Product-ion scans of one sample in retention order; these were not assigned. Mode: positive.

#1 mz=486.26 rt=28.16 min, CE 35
(220.94;27)  (361.11;28)  (378.84;287)  (381.21;63)  (394.84;44)  (413.03;31)  (450.33;26)  (451.00;87)  (467.29;32)  (468.80;999)

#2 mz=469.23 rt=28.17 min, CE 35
(220.91;298)  (248.89;99)  (360.38;69)  (361.14;421)  (377.07;380)  (378.46;146)  (379.09;278)  (394.36;229)  (395.05;837)  (412.30;62)
(412.98;258)  (425.32;129)  (450.47;295)  (451.11;999)

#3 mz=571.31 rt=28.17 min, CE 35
(201.21;78)  (269.28;130)  (287.22;326)  (305.20;731)  (323.14;242)  (395.22;58)  (485.14;54)  (499.27;45)  (517.19;115)  (526.60;52)
(527.51;65)  (535.12;411)  (552.48;186)  (553.10;999)

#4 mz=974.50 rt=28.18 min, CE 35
(393.56;101)  (421.43;93)  (439.31;149)  (457.14;999)  (503.11;268)  (567.22;184)  (603.04;72)  (615.06;104)  (631.51;137)  (633.39;81)
(649.15;160)  (679.25;85)  (744.94;72)  (956.56;85)

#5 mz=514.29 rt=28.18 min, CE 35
(220.98;358)  (231.15;306)  (249.17;405)  (309.62;134)  (310.29;402)  (342.97;460)  (360.93;999)  (377.13;515)  (378.80;854)  (394.87;870)
(412.81;210)  (426.17;181)  (450.85;263)  (468.87;575)

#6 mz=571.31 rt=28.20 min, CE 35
(201.29;67)  (269.30;179)  (287.25;335)  (289.28;44)  (305.22;999)  (322.64;74)  (323.26;241)  (491.27;38)  (499.27;66)  (517.19;129)
(534.51;76)  (535.16;379)  (552.40;220)  (553.10;779)

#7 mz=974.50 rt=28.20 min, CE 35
(304.81;124)  (409.10;116)  (439.20;141)  (456.70;369)  (457.41;999)  (503.27;631)  (567.33;580)  (598.40;176)  (603.23;309)  (649.04;801)
(660.64;193)  (780.86;136)  (806.55;139)  (812.56;309)

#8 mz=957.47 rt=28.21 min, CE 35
(409.33;192)  (489.12;236)  (499.25;282)  (729.41;316)  (753.49;448)  (761.07;178)  (789.52;511)  (817.56;539)  (823.51;331)  (880.33;764)
(881.11;282)  (913.46;999)  (925.34;981)  (939.33;376)

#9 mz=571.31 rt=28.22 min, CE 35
(269.28;83)  (287.34;227)  (305.24;550)  (323.35;141)  (377.30;138)  (395.32;178)  (413.42;114)  (485.20;80)  (517.25;125)  (522.47;91)
(535.09;260)  (540.20;187)  (553.07;999)  (554.20;202)

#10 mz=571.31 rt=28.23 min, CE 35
(201.23;67)  (213.24;44)  (269.39;205)  (287.31;351)  (289.25;37)  (305.20;999)  (323.00;323)  (395.36;34)  (499.33;42)  (517.19;158)
(534.56;64)  (535.26;397)  (552.42;209)  (553.09;867)

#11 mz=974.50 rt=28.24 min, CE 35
(457.18;999)  (503.02;135)  (567.14;349)  (585.41;148)  (602.79;81)  (609.32;83)  (648.78;75)  (649.43;78)  (679.14;390)  (699.29;239)
(743.45;77)  (807.31;153)  (825.12;74)  (827.91;138)

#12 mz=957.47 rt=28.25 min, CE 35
(547.37;300)  (561.15;508)  (618.65;270)  (635.34;411)  (651.45;382)  (687.49;386)  (708.24;265)  (730.28;999)  (781.42;171)  (828.28;229)
(835.24;384)  (907.31;379)  (911.66;259)  (939.29;462)

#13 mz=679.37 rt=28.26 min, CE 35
(423.26;108)  (439.37;161)  (457.21;314)  (503.21;387)  (555.67;244)  (556.30;555)  (597.23;102)  (615.34;256)  (633.45;138)  (643.09;108)
(646.55;232)  (647.23;999)  (660.55;113)  (661.20;550)

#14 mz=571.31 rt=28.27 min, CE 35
(201.21;56)  (213.25;32)  (223.23;28)  (269.36;190)  (287.38;365)  (289.34;39)  (305.32;968)  (323.05;306)  (391.06;33)  (491.17;27)
(499.37;43)  (517.24;119)  (535.09;410)  (552.95;999)

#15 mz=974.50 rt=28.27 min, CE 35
(279.36;123)  (394.99;177)  (457.10;999)  (503.15;312)  (505.46;91)  (595.83;180)  (609.43;127)  (614.63;425)  (649.13;157)  (673.64;122)
(679.28;236)  (793.08;180)  (807.77;223)  (844.95;582)

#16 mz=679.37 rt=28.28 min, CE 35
(423.11;54)  (439.33;107)  (457.31;211)  (485.07;107)  (503.13;225)  (556.14;507)  (597.21;63)  (615.25;177)  (629.29;90)  (632.87;49)
(633.52;53)  (647.12;999)  (660.62;91)  (661.25;330)

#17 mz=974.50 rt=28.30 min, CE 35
(439.31;118)  (457.24;999)  (485.06;100)  (503.08;294)  (567.14;154)  (603.16;210)  (613.06;81)  (615.08;166)  (631.47;130)  (632.81;79)
(648.45;111)  (649.16;461)  (679.00;141)  (825.13;81)

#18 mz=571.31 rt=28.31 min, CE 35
(201.28;79)  (213.25;54)  (269.24;86)  (287.24;269)  (304.68;56)  (305.31;591)  (323.09;231)  (377.40;102)  (395.25;90)  (413.33;143)
(517.21;139)  (535.21;334)  (552.36;192)  (553.14;999)

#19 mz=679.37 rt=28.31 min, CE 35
(457.22;132)  (482.20;58)  (485.07;78)  (503.30;176)  (555.34;68)  (556.34;554)  (597.22;72)  (615.30;144)  (629.31;60)  (633.16;64)
(646.49;151)  (647.29;999)  (660.61;85)  (661.26;306)

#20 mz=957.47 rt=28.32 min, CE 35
(441.14;250)  (507.20;273)  (552.28;249)  (628.21;240)  (739.55;318)  (763.33;241)  (777.02;261)  (816.36;334)  (867.23;252)  (893.72;999)
(912.97;314)  (925.40;252)  (926.48;361)  (939.01;348)

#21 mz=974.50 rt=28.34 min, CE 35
(439.32;165)  (453.33;143)  (457.21;999)  (471.23;216)  (503.22;250)  (567.14;182)  (603.03;234)  (615.24;130)  (629.29;194)  (647.11;245)
(648.45;203)  (649.21;380)  (827.05;499)  (828.21;154)

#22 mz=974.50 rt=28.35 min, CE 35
(305.04;145)  (457.16;999)  (458.35;198)  (503.17;217)  (567.06;335)  (603.16;428)  (615.23;122)  (649.05;374)  (798.99;151)  (827.51;146)
(828.18;303)  (841.57;156)  (956.00;173)  (957.14;165)

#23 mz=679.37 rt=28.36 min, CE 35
(303.25;54)  (457.28;112)  (503.14;117)  (526.40;48)  (527.29;72)  (555.48;79)  (556.27;509)  (615.26;141)  (628.87;61)  (645.22;47)
(646.49;141)  (647.15;999)  (660.52;122)  (661.29;320)

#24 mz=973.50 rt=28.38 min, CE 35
(599.56;88)  (688.20;68)  (696.26;139)  (731.26;168)  (737.47;175)  (749.38;93)  (768.24;95)  (797.24;149)  (811.60;230)  (834.45;166)
(929.16;999)

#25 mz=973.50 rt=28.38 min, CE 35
(439.27;372)  (456.66;404)  (458.18;559)  (604.19;338)  (614.97;310)  (636.21;416)  (650.17;998)  (679.73;462)  (683.80;462)  (743.14;323)
(782.14;669)  (943.62;999)  (957.23;963)  (958.22;397)

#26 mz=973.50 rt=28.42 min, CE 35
(453.35;264)  (456.94;619)  (457.56;351)  (471.23;430)  (503.10;328)  (602.91;333)  (615.09;270)  (629.36;225)  (636.15;203)  (647.00;518)
(649.13;533)  (827.08;562)  (828.14;999)  (956.44;211)

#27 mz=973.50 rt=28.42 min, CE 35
(353.18;411)  (457.45;738)  (607.69;393)  (641.42;435)  (661.32;999)  (709.08;543)  (791.07;360)  (799.26;609)  (893.50;416)  (931.68;346)
(938.15;555)  (943.57;353)  (956.75;401)  (957.75;748)

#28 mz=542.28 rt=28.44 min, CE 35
(231.06;107)  (237.16;65)  (315.08;171)  (342.97;85)  (358.96;455)  (360.92;253)  (377.00;765)  (394.97;999)  (413.30;110)  (476.22;60)
(506.75;107)  (510.28;77)  (524.31;569)  (525.12;583)

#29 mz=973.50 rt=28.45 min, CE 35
(413.43;200)  (445.98;225)  (454.07;376)  (457.26;999)  (471.13;470)  (603.02;230)  (629.28;267)  (630.39;317)  (647.91;217)  (649.15;848)
(827.07;294)  (828.02;814)  (832.21;207)  (942.09;317)

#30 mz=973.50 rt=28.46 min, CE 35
(429.46;193)  (457.31;238)  (551.85;386)  (679.84;227)  (703.56;195)  (781.30;289)  (799.44;384)  (807.97;207)  (915.56;235)  (929.64;239)
(931.44;435)  (943.24;352)  (957.62;999)  (966.82;594)

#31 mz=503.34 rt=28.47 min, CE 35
(203.28;81)  (211.18;52)  (255.16;999)  (423.28;117)  (439.32;242)  (441.23;189)  (443.22;54)  (456.70;217)  (457.37;896)  (459.36;296)
(467.42;69)  (471.10;54)  (485.20;730)  (486.36;53)

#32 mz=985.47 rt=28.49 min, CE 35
(457.25;386)  (502.96;271)  (679.12;195)  (727.15;157)  (745.03;195)  (763.05;337)  (773.14;607)  (791.04;999)  (809.00;556)  (939.47;272)
(941.54;221)  (949.11;296)  (966.74;375)  (967.43;243)

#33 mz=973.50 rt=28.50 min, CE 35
(457.35;999)  (587.67;364)  (603.18;485)  (629.26;449)  (630.15;344)  (635.67;509)  (649.08;574)  (679.25;379)  (696.33;352)  (924.44;722)
(930.25;322)  (935.91;544)  (938.78;320)  (955.70;756)

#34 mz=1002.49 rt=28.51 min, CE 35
(488.15;261)  (547.41;334)  (548.51;165)  (791.06;125)  (794.88;149)  (825.52;999)  (826.40;198)  (910.74;181)  (957.53;319)  (958.29;191)
(970.02;205)  (981.45;161)  (983.56;307)  (984.46;129)

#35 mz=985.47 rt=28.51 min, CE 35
(431.26;119)  (633.24;207)  (761.63;142)  (824.64;105)  (856.50;168)  (865.51;173)  (897.58;113)  (913.75;153)  (923.80;132)  (924.69;110)
(939.90;217)  (942.52;999)  (968.43;177)  (969.40;178)

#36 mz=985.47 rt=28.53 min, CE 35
(457.31;353)  (503.29;282)  (660.99;168)  (762.86;342)  (772.79;297)  (773.40;351)  (791.08;999)  (809.04;430)  (939.33;396)  (940.32;198)
(949.09;435)  (965.29;173)  (966.34;282)  (967.20;349)

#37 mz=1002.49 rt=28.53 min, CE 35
(457.40;291)  (510.23;366)  (532.48;391)  (547.47;982)  (777.23;278)  (820.55;290)  (825.86;999)  (826.70;573)  (943.33;441)  (957.07;518)
(957.98;257)  (966.03;579)  (982.49;391)  (984.29;313)

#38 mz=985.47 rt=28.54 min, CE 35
(703.62;150)  (708.70;162)  (732.05;192)  (760.41;156)  (793.27;215)  (845.71;183)  (905.20;373)  (928.60;338)  (938.24;159)  (941.66;254)
(942.45;999)  (950.48;153)  (967.86;173)  (968.58;210)

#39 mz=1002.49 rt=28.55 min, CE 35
(457.38;566)  (471.11;283)  (519.60;298)  (633.57;319)  (659.47;354)  (673.44;399)  (677.47;368)  (715.43;326)  (817.33;315)  (826.26;999)
(826.96;406)  (959.42;694)  (972.13;275)  (984.98;314)

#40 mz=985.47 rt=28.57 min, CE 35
(457.33;252)  (503.11;269)  (678.95;241)  (745.25;231)  (763.18;311)  (772.77;261)  (773.44;397)  (791.10;999)  (809.12;556)  (939.50;543)
(940.51;301)  (941.50;214)  (949.39;203)  (966.74;410)

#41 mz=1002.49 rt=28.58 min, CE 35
(547.29;458)  (548.55;356)  (633.62;196)  (717.73;216)  (817.57;208)  (825.53;440)  (826.40;232)  (840.41;252)  (878.73;388)  (904.23;274)
(956.41;526)  (958.60;526)  (970.34;231)  (984.17;999)

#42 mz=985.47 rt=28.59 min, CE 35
(417.45;273)  (540.35;307)  (544.21;274)  (706.43;208)  (716.51;230)  (796.38;297)  (824.53;225)  (918.89;294)  (938.40;356)  (941.85;477)
(942.54;523)  (954.40;528)  (968.40;553)  (972.15;999)

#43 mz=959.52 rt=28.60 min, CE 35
(571.34;366)  (615.14;275)  (616.24;555)  (785.57;256)  (813.52;559)  (814.37;652)  (838.16;283)  (885.15;291)  (897.34;321)  (916.71;337)
(924.26;446)  (925.12;256)  (928.26;339)  (942.34;999)

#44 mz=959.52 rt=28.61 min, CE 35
(421.43;116)  (439.33;207)  (457.33;332)  (475.00;23)  (579.38;64)  (597.29;216)  (615.20;443)  (621.21;127)  (632.46;63)  (633.10;313)
(651.13;83)  (779.11;29)  (797.13;75)  (813.15;999)

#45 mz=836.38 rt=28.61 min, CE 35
(297.12;172)  (303.15;376)  (319.06;338)  (336.92;314)  (338.97;322)  (355.07;326)  (357.07;175)  (425.12;238)  (443.10;639)  (461.22;999)
(478.90;777)  (484.18;200)  (496.94;280)  (791.47;244)

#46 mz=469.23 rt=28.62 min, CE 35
(165.01;94)  (221.00;361)  (248.91;133)  (343.31;94)  (360.98;259)  (377.10;102)  (379.04;579)  (394.45;107)  (395.06;350)  (412.82;146)
(423.18;104)  (425.45;183)  (441.37;131)  (451.06;999)

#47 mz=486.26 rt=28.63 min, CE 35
(379.15;65)  (426.15;25)  (440.48;29)  (442.32;20)  (450.91;32)  (467.17;23)  (468.23;182)  (468.89;999)  (476.78;28)

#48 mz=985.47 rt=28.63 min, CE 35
(393.14;106)  (458.68;94)  (489.46;76)  (578.42;72)  (724.78;120)  (778.98;62)  (853.11;109)  (923.42;249)  (939.38;71)  (940.78;172)
(941.41;999)  (942.10;65)  (953.22;124)  (967.24;134)

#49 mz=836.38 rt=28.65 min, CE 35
(303.17;572)  (319.14;384)  (337.02;361)  (338.97;280)  (354.51;280)  (355.16;279)  (357.25;231)  (425.18;204)  (443.00;648)  (461.06;999)
(478.84;991)  (484.07;249)  (496.84;251)  (567.09;210)

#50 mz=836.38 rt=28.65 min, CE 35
(296.82;200)  (302.98;402)  (319.22;247)  (337.16;416)  (339.09;285)  (354.95;481)  (357.05;234)  (425.24;171)  (443.01;463)  (461.09;999)
(479.04;774)  (496.84;279)  (567.11;164)  (818.71;177)

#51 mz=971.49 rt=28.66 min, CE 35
(456.95;277)  (669.34;389)  (687.06;271)  (715.49;419)  (778.25;221)  (809.17;212)  (830.24;280)  (885.96;258)  (905.64;378)  (911.45;452)
(921.42;430)  (927.53;646)  (947.02;288)  (953.45;999)

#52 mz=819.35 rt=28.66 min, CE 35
(331.30;102)  (459.19;69)  (467.25;211)  (497.45;70)  (591.42;61)  (613.14;87)  (626.98;71)  (657.32;91)  (669.21;67)  (678.80;93)
(741.51;85)  (775.48;999)  (801.41;400)  (810.06;68)

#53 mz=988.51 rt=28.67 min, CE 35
(380.27;245)  (631.06;248)  (648.59;222)  (676.05;272)  (685.36;439)  (695.72;262)  (720.68;243)  (728.71;256)  (808.48;369)  (829.49;343)
(894.56;235)  (914.94;332)  (958.15;418)  (963.38;999)

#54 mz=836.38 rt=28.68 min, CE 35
(303.08;441)  (319.12;290)  (320.85;156)  (337.03;327)  (339.19;175)  (354.90;484)  (357.17;176)  (425.08;173)  (443.14;511)  (461.07;999)
(478.94;687)  (484.07;227)  (496.93;238)  (566.94;167)

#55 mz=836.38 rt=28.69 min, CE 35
(302.99;451)  (319.12;344)  (336.95;371)  (339.02;285)  (354.89;631)  (443.11;453)  (444.20;337)  (460.96;999)  (462.08;609)  (479.04;475)
(480.00;228)  (496.87;400)  (793.50;448)  (819.57;266)

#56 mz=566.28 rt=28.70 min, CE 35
(213.11;66)  (231.11;98)  (237.13;140)  (255.06;68)  (315.13;309)  (318.19;81)  (341.13;175)  (358.58;188)  (359.23;647)  (376.94;847)
(394.33;102)  (395.04;999)  (430.09;87)  (548.57;75)

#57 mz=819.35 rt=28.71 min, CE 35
(349.06;69)  (367.34;70)  (419.00;71)  (467.30;399)  (591.53;98)  (595.61;73)  (603.74;75)  (757.20;110)  (769.45;140)  (774.85;164)
(775.60;999)  (787.23;127)  (801.26;326)  (810.86;170)

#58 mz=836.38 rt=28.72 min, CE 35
(303.10;475)  (319.13;374)  (320.94;164)  (336.93;267)  (339.21;285)  (354.96;533)  (356.88;268)  (425.05;251)  (443.12;579)  (461.10;885)
(478.92;999)  (484.12;209)  (496.80;241)  (818.31;159)

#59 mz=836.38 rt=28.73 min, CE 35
(302.96;417)  (319.11;604)  (336.89;484)  (339.15;290)  (354.61;638)  (357.16;252)  (443.09;364)  (461.16;999)  (462.14;246)  (479.06;591)
(480.13;393)  (793.30;316)  (805.46;246)  (819.19;359)

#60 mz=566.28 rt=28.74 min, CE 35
(212.91;50)  (231.07;55)  (236.93;111)  (255.06;102)  (315.11;317)  (317.26;73)  (318.23;93)  (341.25;109)  (359.03;837)  (376.96;626)
(394.93;999)  (430.13;105)  (484.61;53)  (548.31;77)

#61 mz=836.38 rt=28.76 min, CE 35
(303.20;478)  (319.14;294)  (320.71;234)  (337.06;236)  (339.04;286)  (354.96;271)  (443.14;398)  (461.17;999)  (479.14;713)  (496.98;399)
(791.65;229)  (803.45;460)  (804.39;217)  (818.47;227)

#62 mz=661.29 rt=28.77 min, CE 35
(399.29;82)  (538.29;470)  (539.16;222)  (597.32;81)  (629.25;999)  (643.22;79)

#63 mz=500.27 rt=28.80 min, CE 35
(163.09;140)  (289.15;175)  (306.47;138)  (307.08;985)  (324.14;83)  (325.00;449)  (375.12;228)  (391.10;164)  (392.87;195)  (409.01;999)
(426.86;584)  (464.56;193)  (465.18;670)  (482.71;450)

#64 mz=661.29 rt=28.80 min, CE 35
(399.30;83)  (538.29;486)  (539.15;211)  (597.32;89)  (629.24;999)  (643.35;31)

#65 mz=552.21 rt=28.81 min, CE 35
(203.25;31)  (295.19;136)  (327.18;999)  (430.63;25)  (520.26;71)

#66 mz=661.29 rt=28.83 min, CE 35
(399.33;80)  (538.33;492)  (539.13;224)  (597.23;83)  (629.21;999)

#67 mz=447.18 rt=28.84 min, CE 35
(184.11;20)  (196.11;35)  (213.17;229)  (214.10;513)  (272.01;91)  (287.12;397)  (288.08;22)  (297.96;57)  (315.38;287)  (316.05;451)
(345.33;200)  (359.28;382)  (389.22;999)

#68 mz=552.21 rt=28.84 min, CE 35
(203.13;28)  (295.20;137)  (327.18;999)  (520.31;45)

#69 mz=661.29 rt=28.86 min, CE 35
(399.28;82)  (538.28;504)  (539.16;221)  (597.29;75)  (629.27;999)

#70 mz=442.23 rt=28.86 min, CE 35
(201.15;123)  (248.22;254)  (249.02;480)  (250.08;426)  (276.08;311)  (277.09;319)  (317.93;262)  (334.17;117)  (350.87;259)  (351.99;999)
(354.36;114)  (355.30;137)  (369.90;483)  (424.96;142)

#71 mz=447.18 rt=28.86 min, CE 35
(196.06;40)  (213.17;225)  (214.07;511)  (272.04;91)  (287.15;388)  (297.97;48)  (315.38;298)  (316.06;477)  (345.25;208)  (359.22;402)
(389.17;999)

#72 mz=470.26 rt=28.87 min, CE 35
(141.03;82)  (172.11;109)  (219.14;147)  (237.04;157)  (258.01;515)  (275.50;220)  (276.11;779)  (292.12;129)  (293.52;252)  (294.13;757)
(310.11;117)  (338.41;115)  (339.01;999)  (382.11;693)

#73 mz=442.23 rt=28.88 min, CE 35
(231.14;183)  (247.11;208)  (248.15;244)  (249.06;566)  (250.02;461)  (276.05;385)  (276.96;302)  (317.20;257)  (318.12;326)  (350.98;460)
(352.05;999)  (355.13;290)  (370.05;486)  (425.59;239)

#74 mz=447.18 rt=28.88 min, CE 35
(196.14;33)  (213.21;249)  (214.09;432)  (272.00;99)  (287.10;376)  (297.93;54)  (315.29;222)  (316.01;487)  (345.37;221)  (359.23;380)
(389.24;999)

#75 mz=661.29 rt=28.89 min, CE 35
(399.28;87)  (538.32;516)  (539.20;212)  (597.30;82)  (629.27;999)

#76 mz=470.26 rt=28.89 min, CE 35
(141.14;60)  (172.11;115)  (219.02;133)  (236.38;71)  (237.12;180)  (249.12;37)  (258.03;429)  (275.94;792)  (292.20;129)  (294.02;838)
(294.93;56)  (310.03;89)  (339.03;999)  (382.18;535)

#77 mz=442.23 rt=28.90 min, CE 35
(201.09;175)  (247.11;187)  (247.97;241)  (249.05;589)  (250.10;443)  (276.04;380)  (277.12;327)  (318.07;217)  (350.94;457)  (351.99;999)
(354.69;199)  (368.81;151)  (370.05;508)  (425.86;165)

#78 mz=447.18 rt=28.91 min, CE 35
(196.00;36)  (213.20;257)  (214.07;499)  (272.08;85)  (287.17;381)  (298.06;47)  (315.35;294)  (316.08;501)  (345.33;210)  (359.22;445)
(389.19;999)

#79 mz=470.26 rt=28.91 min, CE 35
(141.04;48)  (172.18;77)  (219.12;115)  (236.96;172)  (258.04;399)  (275.43;122)  (276.05;680)  (292.13;131)  (294.04;797)  (295.08;62)
(310.10;107)  (339.07;999)  (350.97;48)  (382.20;563)

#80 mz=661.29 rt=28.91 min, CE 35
(399.27;82)  (538.33;593)  (539.19;224)  (597.33;87)  (629.25;999)

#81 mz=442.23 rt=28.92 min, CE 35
(201.10;130)  (231.07;193)  (247.11;367)  (248.98;908)  (275.29;162)  (276.09;420)  (294.14;191)  (299.04;126)  (317.00;268)  (333.05;122)
(350.29;204)  (350.95;999)  (354.20;191)  (368.82;517)

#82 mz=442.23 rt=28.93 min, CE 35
(201.08;183)  (247.12;217)  (248.17;359)  (249.09;640)  (250.09;537)  (275.92;421)  (277.02;378)  (300.17;181)  (318.06;324)  (334.19;204)
(351.27;418)  (352.06;999)  (369.11;212)  (369.83;497)

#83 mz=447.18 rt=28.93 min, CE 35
(196.12;48)  (213.25;288)  (214.05;495)  (271.97;108)  (287.15;446)  (298.01;72)  (315.33;285)  (316.08;553)  (345.30;252)  (359.18;470)
(389.21;999)

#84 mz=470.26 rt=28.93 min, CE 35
(141.12;97)  (172.09;96)  (219.06;120)  (236.54;107)  (237.21;94)  (247.01;53)  (257.98;360)  (275.98;917)  (292.15;131)  (293.14;72)
(294.07;710)  (310.06;104)  (339.05;999)  (382.12;641)

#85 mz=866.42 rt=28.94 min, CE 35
(361.49;176)  (385.30;304)  (397.26;178)  (423.53;235)  (535.90;492)  (537.57;185)  (580.17;697)  (590.89;428)  (617.24;163)  (704.62;623)
(786.66;280)  (822.59;999)  (829.26;200)

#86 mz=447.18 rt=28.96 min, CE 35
(183.03;27)  (184.06;22)  (196.14;37)  (213.21;270)  (214.10;507)  (272.10;90)  (287.12;413)  (298.11;55)  (315.33;280)  (316.06;500)
(345.28;230)  (359.19;414)  (389.22;999)

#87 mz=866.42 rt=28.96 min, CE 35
(289.40;98)  (396.39;147)  (398.93;219)  (462.48;298)  (498.30;156)  (618.43;118)  (640.52;299)  (686.70;228)  (704.55;176)  (780.62;206)
(822.46;999)  (848.39;655)  (849.56;224)

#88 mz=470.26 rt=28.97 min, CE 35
(141.06;62)  (172.07;90)  (218.99;113)  (236.23;64)  (237.06;160)  (257.98;382)  (275.93;742)  (292.11;121)  (293.42;154)  (294.06;696)
(294.91;65)  (310.07;90)  (339.05;999)  (382.19;574)

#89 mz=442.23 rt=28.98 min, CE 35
(247.12;259)  (248.19;357)  (249.00;527)  (250.04;425)  (276.00;308)  (277.02;260)  (317.06;153)  (317.95;275)  (351.14;662)  (352.11;999)
(355.21;151)  (368.97;244)  (369.94;471)  (425.79;238)

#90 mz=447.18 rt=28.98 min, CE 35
(196.06;40)  (213.08;232)  (214.04;543)  (272.01;84)  (287.13;400)  (297.98;50)  (315.38;267)  (316.06;455)  (345.25;234)  (359.17;410)
(389.28;999)

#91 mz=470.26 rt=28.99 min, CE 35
(141.06;89)  (172.11;84)  (218.97;118)  (236.31;78)  (237.08;147)  (258.09;331)  (275.97;902)  (292.17;132)  (293.54;161)  (294.14;599)
(310.08;81)  (339.08;999)  (350.85;58)  (382.15;639)

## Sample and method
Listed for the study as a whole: Medicago truncatula, blank sample
Acquired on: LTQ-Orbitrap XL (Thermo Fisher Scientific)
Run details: tissue: shoot; treatment: Unlabeled; organism: Medicago truncatula; cultivar: Jemalong A17
Study: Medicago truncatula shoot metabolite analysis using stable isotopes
